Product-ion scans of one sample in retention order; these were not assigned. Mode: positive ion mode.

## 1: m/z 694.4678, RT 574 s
• 91.056=10%
• 93.071=9%
• 95.050=8%
• 105.069=8%
• 107.968=8%
• 118.998=8%
• 119.086=100%
• 120.087=23%
• 129.067=9%
• 133.065=16%
• 133.086=9%
• 134.067=25%
• 150.907=9%
• 157.101=10%
• 162.906=9%
• 176.975=8%
• 186.129=9%
• 199.133=8%
• 220.040=7%
• 235.015=9%
• 236.065=9%
• 271.148=10%
• 284.811=8%
• 284.909=7%
• 322.288=7%
• 324.820=9%
• 325.203=8%
• 366.131=9%
• 409.305=8%
• 418.341=7%
• 493.481=7%
• 546.351=9%
• 600.501=9%
• 611.433=7%
• 677.426=7%
• 678.447=8%

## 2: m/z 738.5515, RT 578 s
• 135.119=2%
• 157.149=2%
• 177.107=2%
• 184.077=2%
• 185.044=2%
• 185.076=1%
• 226.004=2%
• 253.241=2%
• 256.103=1%
• 281.090=2%
• 305.258=1%
• 338.050=1%
• 352.223=2%
• 365.103=2%
• 399.236=2%
• 430.802=1%
• 456.282=1%
• 457.340=1%
• 476.336=2%
• 477.356=2%
• 485.324=2%
• 497.336=2%
• 512.311=2%
• 547.421=1%
• 548.263=1%
• 560.719=2%
• 576.502=2%
• 586.281=2%
• 597.258=2%
• 620.438=1%
• 646.549=2%
• 660.329=2%
• 660.508=2%
• 700.711=1%
• 736.561=1%
• 738.550=100%

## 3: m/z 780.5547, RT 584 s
• 87.043=100%
• 88.048=14%
• 95.083=11%
• 99.077=14%
• 107.966=12%
• 117.095=14%
• 146.984=12%
• 157.123=26%
• 172.095=11%
• 175.131=36%
• 177.004=12%
• 179.142=13%
• 191.128=12%
• 200.133=12%
• 203.126=26%
• 229.140=11%
• 233.171=16%
• 261.174=14%
• 292.216=13%
• 326.229=12%
• 341.182=13%
• 349.259=12%
• 352.887=11%
• 359.188=11%
• 365.101=13%
• 429.288=11%
• 435.301=12%
• 439.167=13%
• 475.281=17%
• 540.410=12%
• 573.375=11%
• 592.394=13%
• 601.590=11%
• 649.404=19%
• 680.291=12%
• 765.507=20%

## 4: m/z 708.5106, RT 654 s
• 383.139=4%
• 439.203=12%
• 440.206=5%
• 495.266=76%
• 496.270=23%
• 551.329=92%
• 552.332=35%
• 553.337=9%
• 607.390=100%
• 608.393=40%
• 609.401=9%
• 610.394=3%
• 663.455=84%
• 664.456=55%
• 665.459=13%

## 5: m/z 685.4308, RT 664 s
• 121.064=10%
• 127.154=15%
• 133.085=14%
• 175.133=11%
• 205.115=10%
• 211.094=12%
• 226.949=11%
• 261.194=11%
• 283.266=22%
• 284.274=11%
• 301.221=10%
• 328.033=9%
• 341.736=13%
• 357.190=9%
• 359.199=12%
• 372.238=11%
• 400.260=15%
• 467.813=12%
• 469.233=10%
• 539.854=13%
• 547.330=10%
• 580.589=10%
• 606.390=12%
• 615.496=28%
• 615.583=12%
• 616.497=32%
• 617.510=14%
• 618.511=11%
• 641.466=11%
• 647.173=11%
• 659.786=10%
• 676.691=10%
• 682.557=10%
• 683.423=14%
• 683.465=16%
• 685.435=100%

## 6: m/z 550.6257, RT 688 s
• 101.069=7%
• 109.100=7%
• 135.104=7%
• 177.014=7%
• 179.178=6%
• 181.062=7%
• 193.083=8%
• 209.054=7%
• 221.120=6%
• 235.151=6%
• 243.128=10%
• 247.093=8%
• 251.109=8%
• 258.080=6%
• 267.288=12%
• 268.296=8%
• 289.086=6%
• 298.349=21%
• 327.215=8%
• 343.223=7%
• 345.224=7%
• 346.207=10%
• 347.177=6%
• 358.742=6%
• 419.291=9%
• 429.920=10%
• 439.319=7%
• 449.277=8%
• 483.191=7%
• 491.379=8%
• 505.540=7%
• 506.345=7%
• 547.387=8%
• 547.426=8%
• 548.375=10%
• 550.626=100%

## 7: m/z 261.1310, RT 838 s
• 91.877=10%
• 105.068=12%
• 115.058=11%
• 118.887=7%
• 120.058=11%
• 121.064=8%
• 121.958=8%
• 135.076=7%
• 137.059=9%
• 142.974=8%
• 143.089=10%
• 145.101=13%
• 147.077=9%
• 152.115=10%
• 161.096=10%
• 164.121=10%
• 174.093=7%
• 175.120=8%
• 177.093=8%
• 177.141=10%
• 178.148=7%
• 179.110=27%
• 182.110=9%
• 185.129=7%
• 188.075=8%
• 189.088=9%
• 195.135=7%
• 206.115=8%
• 207.124=7%
• 217.156=7%
• 219.126=7%
• 220.170=9%
• 242.147=8%
• 245.143=9%
• 259.126=14%
• 261.130=100%

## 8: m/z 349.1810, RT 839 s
• 105.069=5%
• 123.039=6%
• 127.091=4%
• 166.088=4%
• 170.088=4%
• 175.149=3%
• 177.085=4%
• 177.104=6%
• 183.066=4%
• 184.097=4%
• 188.081=4%
• 191.028=5%
• 194.093=5%
• 207.136=4%
• 213.019=4%
• 215.104=4%
• 221.078=4%
• 224.124=4%
• 228.148=5%
• 235.089=6%
• 237.223=6%
• 248.878=4%
• 257.096=7%
• 276.122=4%
• 277.223=5%
• 280.190=5%
• 286.191=4%
• 288.168=5%
• 290.170=4%
• 295.151=4%
• 310.352=4%
• 347.125=7%
• 347.167=18%
• 347.199=6%
• 347.244=4%
• 349.181=100%

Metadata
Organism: Homo sapiens
MS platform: maXis
Method: RPLC positive mode, maXis impact HD
Material: breast milk
Project: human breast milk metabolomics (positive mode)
